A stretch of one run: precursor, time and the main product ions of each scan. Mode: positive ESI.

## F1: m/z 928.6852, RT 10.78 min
149.1378 7
151.1428 5
316.1558 7
323.1112 7
324.1287 6
325.1212 8
334.1652 5
362.1611 15
363.1681 8
364.1653 8
380.1654 15
381.1747 5
539.2465 5
540.2501 6
542.2208 6
597.2408 5
628.2539 6
683.2804 23
684.2828 11
862.6613 5
868.6713 14
907.5295 6
925.5333 10
925.6017 7
926.5341 13
926.6545 6
926.6950 9
928.6845 100

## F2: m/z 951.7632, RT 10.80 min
243.1463 3
288.1528 5
290.1849 4
300.1244 3
300.1624 3
316.1522 10
317.1543 7
323.1109 8
334.1670 19
344.1454 6
360.1415 15
362.1599 87
363.1625 21
364.1627 6
378.1613 10
379.1063 3
379.1540 4
380.1700 100
381.1734 11
382.1769 6
398.1852 5
492.3005 7
493.3040 3
597.2482 4
604.4250 4
696.4951 3
947.5818 3
951.7670 9

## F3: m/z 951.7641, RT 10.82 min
151.0754 4
175.0718 5
179.0617 4
288.1517 6
290.1736 11
291.1594 4
316.1584 5
318.1703 6
323.1096 4
334.1602 10
344.1416 13
360.1421 13
361.1551 6
362.1580 100
363.1624 22
364.1679 5
378.1525 11
379.1611 6
380.1697 99
381.1708 15
383.1804 6
398.1777 7
490.2834 5
492.3003 8
493.2931 7
696.4977 6
949.4736 4
951.7592 18

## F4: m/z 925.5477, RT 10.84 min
362.1601 5
380.1731 3
381.1645 2
501.2322 2
523.2414 3
527.2076 3
538.2312 4
539.2415 17
540.2500 4
542.2238 5
569.2160 9
570.2195 4
597.2440 15
598.2510 5
645.2280 3
657.2599 4
658.2761 2
682.2753 17
683.2836 100
684.2870 42
685.2866 10
686.2921 2
893.5211 4
894.5192 3
907.5307 9
908.5342 9
923.5361 3
925.5428 23

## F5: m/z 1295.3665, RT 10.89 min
223.0608 14
225.0411 5
239.0933 23
285.0063 6
297.0804 8
299.0596 48
300.0595 9
301.0590 7
355.0681 95
356.0692 36
357.0656 21
359.0267 40
360.0268 7
361.0225 9
371.0996 100
372.1010 35
373.0950 20
374.0844 6
415.0330 7
429.0868 62
430.0880 19
431.0843 16
445.1183 46
446.1166 19
447.1129 15
503.1044 13
504.1064 7
505.1006 6

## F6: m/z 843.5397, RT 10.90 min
125.0919 4
151.0976 4
157.0914 3
254.1054 4
299.0682 4
323.2194 4
368.1423 6
379.1583 4
407.3764 5
477.3176 3
492.2099 3
503.2456 55
504.2429 18
505.2415 4
521.2595 16
522.2551 5
564.2303 4
565.2460 100
566.1829 4
566.2458 39
567.2472 15
730.5270 8
731.5333 4
780.6517 4
839.7230 4
840.6224 6
841.6400 10
843.5322 4

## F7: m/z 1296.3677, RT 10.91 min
223.0616 13
225.0414 7
239.0918 18
285.0117 7
297.0807 12
299.0606 44
300.0619 9
301.0576 7
355.0696 100
356.0694 39
357.0675 24
358.0692 6
359.0284 28
360.0291 9
361.0244 5
371.1000 94
372.1021 35
373.0916 27
374.0880 8
415.0389 7
429.0885 55
430.0885 22
431.0899 11
445.1187 34
446.1217 16
447.1153 12
503.1071 14
504.1069 7

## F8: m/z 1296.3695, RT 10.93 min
167.0551 7
223.0618 10
225.0427 7
239.0929 14
285.0066 6
297.0801 10
299.0605 42
300.0607 9
301.0585 6
355.0690 100
356.0698 38
357.0670 21
359.0273 30
360.0266 11
361.0236 8
371.1008 84
372.1021 26
373.0904 21
374.0909 7
415.0362 5
429.0889 53
430.0887 22
431.0876 15
445.1200 40
446.1224 16
447.1146 11
503.1086 14
504.1092 6

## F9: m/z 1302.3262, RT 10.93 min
223.0633 13
239.0943 23
299.0604 33
300.0616 30
301.0576 19
355.0676 66
356.0709 45
357.0680 52
358.0695 21
359.0323 24
360.0273 16
361.0236 20
371.1023 58
372.1032 54
373.0963 64
374.0981 28
375.0824 14
429.0886 31
430.0907 31
431.0859 38
432.0874 26
445.1170 13
447.1178 33
448.1180 22
505.1076 15
1299.3235 69
1300.3284 100
1302.3264 95

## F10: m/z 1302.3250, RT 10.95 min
167.0521 15
239.0910 17
299.0632 37
300.0604 25
301.0562 20
355.0684 85
356.0684 57
357.0652 68
358.0684 29
359.0289 27
360.0266 23
361.0270 24
371.1008 54
372.1026 43
373.0972 49
374.0977 22
375.0845 14
429.0868 28
430.0897 25
431.0869 33
432.0888 24
445.1190 26
446.1139 13
447.1138 27
448.1172 16
1299.3265 83
1300.3196 100
1302.3209 94

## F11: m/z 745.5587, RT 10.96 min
111.1151 5
135.1098 4
195.0006 22
221.0465 3
257.1385 3
280.1723 3
299.0546 5
319.2166 5
325.1808 4
337.2334 4
337.2716 3
347.1853 3
360.0484 4
447.3844 4
521.3033 3
522.3242 3
551.5156 4
603.5287 3
633.4412 28
634.4265 8
635.4446 4
678.6041 3
741.5607 4
742.6208 3
743.3718 3
743.5840 3
745.5588 100

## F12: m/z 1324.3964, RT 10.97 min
167.0520 23
239.0909 37
240.0940 12
285.0078 14
295.0979 11
299.0601 35
300.0584 20
355.0703 87
356.0662 20
357.0651 24
359.0260 26
361.0233 15
371.0984 100
372.0997 23
373.0904 24
374.0862 10
415.0336 12
429.0839 52
430.0891 22
431.0905 13
445.1203 40
446.1259 20
447.1214 20
503.1107 17
504.1090 12
542.1241 16
1322.3929 35
1324.4026 31

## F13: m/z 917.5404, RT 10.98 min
503.2423 6
517.2197 27
518.2203 11
535.2269 9
547.2330 11
551.2295 7
552.2317 37
553.2401 15
579.2264 28
580.2509 7
581.2289 5
595.2664 10
606.2426 7
607.2566 22
608.2675 5
611.2353 11
620.2178 7
621.2314 25
622.2347 8
623.2432 6
639.2429 100
640.2482 36
641.2447 10
832.5712 6
899.5298 18
900.5284 8
901.5573 7
917.5440 13

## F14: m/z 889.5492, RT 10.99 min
137.1297 8
173.1506 6
241.1895 7
355.0614 6
421.2822 6
533.2162 33
533.4735 6
551.2045 7
561.2145 9
563.2274 6
592.2602 6
593.2429 100
594.2482 20
596.2490 5
609.2425 7
610.2272 7
611.2484 45
612.2497 14
613.2577 5
807.0207 6
811.5627 7
840.5016 6
870.5283 6
870.5839 6
885.5350 12
886.5660 11
887.5504 14
887.7437 8

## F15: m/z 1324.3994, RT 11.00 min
149.0413 7
167.0508 11
225.0470 7
239.0944 25
295.0981 11
297.1041 8
299.0606 36
300.0561 23
301.0570 8
355.0701 100
356.0713 38
357.0668 26
359.0284 24
360.0268 11
371.0990 78
372.0996 36
373.0901 29
429.0856 39
430.0865 28
445.1181 27
446.1137 18
447.1159 14
503.1097 11
505.1016 7
506.1096 6
541.1270 8
1322.3865 24
1324.3978 27

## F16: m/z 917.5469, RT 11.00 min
503.2371 9
517.2345 12
518.2127 5
535.2347 14
536.2395 8
547.2369 16
551.2266 8
552.2429 31
553.2323 17
579.2227 14
593.2668 6
595.2575 10
606.2466 6
607.2714 15
608.2572 11
611.2485 14
620.2236 6
621.2332 22
622.2267 8
639.2439 100
640.2458 26
641.2477 17
832.5474 7
899.5234 14
900.5486 7
901.5610 17
902.5402 6
917.5350 10

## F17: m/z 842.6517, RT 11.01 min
153.1294 5
157.0167 6
169.0442 6
210.1881 6
247.1475 7
274.1560 9
279.0857 8
290.2877 7
370.1448 5
503.2432 6
567.1998 6
574.3561 6
600.3738 7
617.3895 6
665.6124 6
708.6276 9
727.7007 7
728.5124 8
730.5198 18
840.6020 12
842.6452 100

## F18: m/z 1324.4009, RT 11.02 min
167.0496 12
221.0781 21
225.0378 12
239.0947 43
240.0947 18
295.1018 12
299.0603 51
300.0586 16
301.0529 20
355.0701 100
356.0665 42
357.0620 20
359.0252 34
360.0261 18
371.1002 81
372.1001 44
373.0920 44
374.0948 17
429.0863 57
430.0891 22
431.0802 18
445.1180 57
446.1163 31
447.1145 22
503.1065 16
542.1122 18
1322.3937 53
1324.4044 34

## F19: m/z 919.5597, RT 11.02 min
492.2171 6
503.2472 8
504.2466 4
536.2451 8
538.2565 6
552.2335 9
554.2497 8
563.2231 5
565.2394 6
606.2515 4
607.2509 8
608.2538 5
623.2491 14
624.2475 7
639.2437 13
640.2421 11
641.2601 9
815.5335 4
815.5619 6
832.5489 7
833.5488 7
834.5580 6
859.5300 6
875.5761 4
900.5386 6
901.5410 16
902.5524 7
919.5557 100

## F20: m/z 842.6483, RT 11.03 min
123.0892 7
147.1127 5
203.0866 5
214.1624 5
218.0349 4
221.2185 4
261.0749 6
273.1878 4
277.1783 5
281.1027 5
293.1814 6
305.2120 5
318.1681 5
334.2242 5
385.3490 5
445.3163 5
477.3416 6
480.3342 4
545.3884 4
565.2365 5
708.6080 4
714.5458 5
730.5295 7
756.5583 6
840.6366 14
842.6539 100

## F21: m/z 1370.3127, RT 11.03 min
285.0372 11
359.0513 30
360.0539 10
361.0565 11
433.0761 16
467.1016 33
468.1033 17
469.0970 9
541.1222 100
542.1226 56
543.1190 30
544.1200 13
615.1431 15
616.1456 19
617.1302 15
689.1512 9
730.1570 7
803.1632 15
804.1715 11
805.1624 14
807.1726 6
1299.3328 9
1300.3285 22
1301.3206 30
1302.3347 19
1303.3097 10
1304.3384 6
1324.2898 7

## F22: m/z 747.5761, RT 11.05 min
136.0721 3
176.1498 3
187.1426 3
195.0002 10
202.1281 3
221.1899 3
223.0873 3
227.0447 3
241.0706 3
251.0475 2
335.1743 3
335.2446 3
393.1832 3
409.1844 3
511.3542 3
521.3038 3
523.3248 8
553.5150 3
632.4848 2
635.4432 15
636.4388 5
636.4905 3
733.5811 2
745.4140 2
745.4878 3
745.5662 11
747.5807 100

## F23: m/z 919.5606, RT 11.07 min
330.1128 7
492.2158 10
503.2417 26
520.2343 9
524.3629 6
537.2338 11
538.2582 6
539.2657 7
563.2270 12
564.2357 7
581.2267 7
581.2726 6
605.2363 8
623.2565 42
624.2494 19
625.2604 15
639.2661 6
640.2469 10
641.2621 33
642.2626 6
815.5389 7
832.5477 13
859.5328 7
901.5461 17
902.5440 13
903.5756 9
917.5831 7
919.5628 100

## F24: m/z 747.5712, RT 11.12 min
147.1185 3
176.0636 3
195.0000 17
241.0667 5
311.1821 3
337.1983 2
394.1989 2
443.2395 3
494.3477 2
505.2966 2
521.3009 4
523.3188 6
633.4390 9
634.4262 3
635.4516 31
636.4439 6
669.5617 2
678.4871 2
745.4412 3
745.5515 19
747.5738 100

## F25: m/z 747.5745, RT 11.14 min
119.0812 4
124.1154 4
132.9828 3
151.1062 3
175.1448 4
184.0761 4
195.0008 48
223.0707 4
241.0681 8
281.0647 4
281.2453 6
351.2124 5
409.1909 6
521.2991 6
522.3210 3
523.3154 4
523.3508 6
529.3551 3
535.3561 4
633.4263 11
634.4223 7
634.4618 4
635.4030 4
635.4529 26
636.4456 9
682.5580 4
745.5542 41
747.5720 100

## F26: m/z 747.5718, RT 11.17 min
133.0800 4
139.0714 5
149.1287 6
161.1329 4
165.0912 4
175.0367 5
190.1246 4
195.0051 16
199.1430 5
235.1271 5
267.7924 5
283.2587 5
351.1784 5
351.2065 9
409.1817 4
475.4009 5
507.2728 4
521.3121 25
522.3078 6
523.3335 5
545.5234 4
551.5126 5
633.4318 38
634.4351 19
635.4431 12
745.4318 5
745.5592 100
747.5683 51

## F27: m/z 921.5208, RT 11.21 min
158.9630 11
226.9505 25
445.2727 7
547.2571 9
569.1813 9
575.4250 6
579.3172 7
605.2393 10
606.2473 9
608.2604 11
611.1920 13
612.1946 13
621.2347 42
622.2309 25
623.2557 12
627.2120 15
629.2505 7
639.2455 100
640.2532 75
641.2537 28
643.2163 85
644.2194 38
645.2343 28
646.2169 11
917.5580 10
918.5347 11
919.6742 6
921.5090 50

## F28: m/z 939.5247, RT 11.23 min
158.9714 3
491.3431 2
541.2111 5
542.2224 2
554.2161 2
557.2078 2
567.2017 5
568.2108 3
569.2122 3
573.2504 4
574.2562 3
585.2050 9
586.2139 4
598.2303 2
602.2183 3
611.1883 7
612.1997 2
617.2307 7
618.2505 8
619.2262 3
629.2256 3
636.2434 2
643.2070 7
659.2058 2
661.2277 100
662.2275 27
663.2327 8
939.5234 41

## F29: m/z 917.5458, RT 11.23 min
171.1200 3
233.2027 2
441.3369 2
445.2744 2
547.2384 4
589.2097 3
604.2245 4
606.2482 5
607.2665 6
608.2585 3
611.1795 3
611.2194 2
621.2314 38
622.2405 14
623.2394 4
624.2653 2
638.2866 2
639.2429 100
640.2469 48
641.2557 12
643.2079 11
644.2176 2
899.5227 2
900.5359 2
917.5468 13

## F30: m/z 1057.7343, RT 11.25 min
121.1070 2
129.0708 2
147.1134 1
166.1074 2
175.0999 2
177.0957 2
179.1432 2
189.1628 1
190.1237 2
223.0862 2
223.1302 2
243.2111 2
244.2221 1
261.2216 2
335.2544 5
336.2640 3
337.2710 2
351.1048 2
363.3416 2
368.4283 1
381.1897 1
389.1360 2
405.2685 2
779.5026 7
780.5184 3
909.5220 2
1055.7559 3
1057.7361 100

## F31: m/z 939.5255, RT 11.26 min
97.0648 6
139.1441 7
193.1150 7
203.0720 6
232.1309 6
259.1765 6
263.1166 6
322.9744 8
365.0755 6
385.3165 7
541.1499 6
541.2164 8
569.2224 12
585.2032 8
586.2224 8
599.2233 8
611.1959 29
617.2448 12
618.2495 9
643.2115 8
661.2278 100
662.2250 54
663.2206 15
667.2721 6
833.7795 6
935.6256 8
936.6630 6
939.5290 69

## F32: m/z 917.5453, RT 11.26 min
163.1109 6
193.1122 6
226.9601 7
301.2076 5
309.2871 11
311.2780 8
415.3621 6
423.3549 8
435.2852 5
439.3737 5
441.4189 6
481.5013 7
490.2843 5
533.4139 6
575.2990 6
575.4124 7
602.5045 7
605.2365 9
606.2839 5
612.1964 6
621.2296 42
622.2432 10
623.2538 11
624.2237 5
639.2430 100
640.2437 36
641.2661 15
917.5320 16

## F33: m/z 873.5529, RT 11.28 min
480.3398 4
481.3388 3
533.2608 3
535.2343 50
536.2356 11
537.2381 4
567.2574 4
593.2733 3
594.2505 24
595.2559 100
596.2583 27
597.2616 5
871.5850 2
873.5557 51

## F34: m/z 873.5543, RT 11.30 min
535.2323 53
536.2366 20
537.2391 5
593.2764 2
594.2479 24
595.2555 100
596.2584 35
597.2673 3
717.5675 2
873.5563 54

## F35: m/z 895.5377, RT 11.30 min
541.2200 100
542.2227 35
543.2234 4
617.2349 19
618.2403 9
895.5351 9

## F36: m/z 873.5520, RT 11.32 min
97.0969 2
309.2811 2
368.2000 4
480.3284 5
481.3318 3
498.3396 3
499.3445 2
533.2545 3
535.2321 63
536.2347 19
537.2286 2
545.4487 2
592.2618 2
593.2694 4
594.2467 24
595.2519 100
596.2559 35
597.2484 6
610.4646 3
873.5497 54

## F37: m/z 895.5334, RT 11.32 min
541.2180 100
542.2221 30
543.2220 5
585.2142 2
586.2111 2
616.2325 6
617.2392 16
618.2387 7
619.2303 3
891.5861 6
895.5328 12

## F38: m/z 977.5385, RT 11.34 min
148.1041 5
167.1137 7
303.1523 6
537.2146 7
551.1875 5
555.2401 33
567.2177 5
577.2172 6
579.1816 6
599.2322 5
600.2320 6
619.2259 9
620.2296 6
621.2067 11
631.2525 13
635.2312 10
637.2271 9
654.2391 6
891.5468 7
907.5293 8
909.4808 6
909.5563 100
910.5600 61
911.5656 14
931.5275 19
932.5492 8
933.5408 6
974.7233 6

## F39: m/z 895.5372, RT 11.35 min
95.0802 4
161.1284 4
175.0294 5
175.1452 4
191.1422 4
226.9505 7
270.9641 4
311.2800 4
368.1980 5
407.1033 5
423.3465 4
540.2253 7
541.2203 100
542.2205 15
543.2365 6
599.5085 4
611.2640 5
617.2258 15
618.2410 12
895.5277 19

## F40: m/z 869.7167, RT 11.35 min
132.0830 6
210.0760 18
238.0750 7
322.2003 16
323.2014 7
340.2139 10
350.1952 23
351.1993 12
368.2023 29
369.2061 6
452.3347 17
453.3390 7
480.3296 100
481.3304 38
482.3379 6
498.3342 29
499.3454 8
500.3446 7
533.2381 11
535.2377 11
593.2738 14
594.2366 7
594.2681 7
595.2526 30
610.4644 72
611.4726 25
694.5227 6
733.5683 7

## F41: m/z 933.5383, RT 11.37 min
97.1054 6
533.2153 16
550.2287 15
565.2600 8
567.2241 8
568.2305 7
575.2365 18
576.2224 6
577.2062 8
578.2130 6
595.2375 6
596.2227 7
611.2648 8
612.2488 8
619.2098 6
620.2151 9
637.2267 100
638.2323 47
639.2427 7
655.2389 55
656.2454 14
657.2492 14
862.6835 8
863.6775 9
864.6646 6
915.5161 7
929.5657 7
933.5476 14

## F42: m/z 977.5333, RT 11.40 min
525.2354 6
526.2213 8
537.2186 7
553.2209 100
554.2273 30
555.2277 13
556.2384 11
575.2104 15
593.2007 7
597.2113 6
599.2136 6
620.2003 5
628.2413 7
629.2405 39
630.2431 17
631.2540 10
650.1874 6
717.5642 6
907.5358 34
908.5436 24
909.5367 12
909.5879 8
910.5461 19
929.5254 13
933.5460 6
973.7054 8
974.6549 5
975.7229 8

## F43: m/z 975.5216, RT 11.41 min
387.1191 3
553.2206 100
554.2256 40
555.2095 3
555.2458 4
569.2242 3
575.2059 10
576.1996 8
597.2161 11
598.2102 3
619.1983 6
629.2370 51
630.2383 19
631.2308 7
631.2669 10
633.2241 4
651.2159 8
677.3320 3
678.3566 4
897.4813 4
907.5401 38
908.5368 21
909.5369 4
909.5839 4
929.5089 8
930.4986 5
947.5187 4
973.6497 3

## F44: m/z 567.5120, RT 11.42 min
136.0403 5
145.1000 6
281.2834 7
282.2801 77
283.2824 24
285.2938 6
299.3000 7
309.3305 31
310.3108 100
311.3154 28
312.3333 9
327.3349 13
328.3527 5
565.5986 5
565.6715 5
567.5126 73

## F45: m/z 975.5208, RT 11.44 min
553.2217 100
554.2249 42
555.2271 13
575.1993 17
576.2169 3
577.2119 4
597.2051 8
598.2057 2
599.2138 2
619.1821 5
620.1876 2
628.2316 6
629.2333 50
630.2378 23
631.2479 8
633.2263 3
634.2285 2
651.2117 3
907.5347 28
908.5355 27
909.5411 5
929.5222 9
930.5114 3
931.5335 4
948.5181 2
973.6825 5

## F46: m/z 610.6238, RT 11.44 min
151.1119 2
281.2921 32
282.2752 82
283.2812 16
284.2776 3
299.3045 32
300.3059 10
301.3134 3
309.3240 21
310.3085 100
311.3118 15
312.3156 4
327.3369 38
328.3328 4
565.5650 12
566.5658 4

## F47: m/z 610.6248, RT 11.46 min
281.2942 20
282.2768 100
283.2822 12
299.3048 38
300.3076 11
309.3240 18
310.3081 76
311.3111 15
312.3131 2
327.3326 23
328.3398 7
565.5660 10
566.5718 3

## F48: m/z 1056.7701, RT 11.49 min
118.0822 6
119.0903 5
167.0562 4
172.0356 4
187.1507 6
226.9514 6
239.0892 5
249.1097 5
349.1919 6
360.3302 6
390.1855 5
393.1024 5
408.1591 4
414.1578 4
419.9901 5
431.2432 9
434.1857 7
443.3683 6
508.2479 4
581.4780 5
607.2453 5
635.3381 6
656.1395 6
996.7484 11
997.7222 8
997.7624 8
1054.7408 22
1056.7700 100

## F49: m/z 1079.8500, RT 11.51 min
229.0687 5
299.0606 6
344.1782 6
370.1616 5
377.1186 5
388.1797 22
389.1742 5
399.2354 5
406.1749 8
414.1547 8
416.1690 23
417.1576 6
432.1658 18
434.1797 100
435.1837 32
436.1903 7
450.1825 7
452.1894 6
472.2368 6
490.2425 27
491.2592 6
508.2666 11
509.2515 6
564.3211 5
565.3214 9
620.3845 5
1076.7867 5
1079.8553 8

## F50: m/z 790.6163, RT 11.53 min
97.1046 2
176.0236 5
420.2659 23
421.2671 7
573.5071 2
577.5348 3
722.6281 100
723.6309 50
724.6381 10
725.6319 3
747.4924 2

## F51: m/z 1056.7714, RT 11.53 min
167.0483 6
239.0908 7
267.1125 6
302.1691 6
303.1314 8
321.1096 7
324.1536 7
328.1624 6
356.9936 8
377.1279 8
378.1284 7
388.1752 7
393.1049 7
404.2347 7
422.2293 6
434.1817 20
435.1813 8
490.2355 7
503.2944 7
550.3068 6
578.4045 8
596.5292 7
722.6605 10
996.7487 9
1052.8027 7
1054.4086 7
1054.7651 18
1056.7795 100

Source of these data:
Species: Atta texana
Instrument: maXis
Material: fungus garden
Method: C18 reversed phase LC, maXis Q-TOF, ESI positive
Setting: fungus garden layer B
Extract: dichloromethane-methanol (2:1)
Data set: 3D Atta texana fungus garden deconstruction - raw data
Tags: Atta texana, Fungus-growing Atta texana
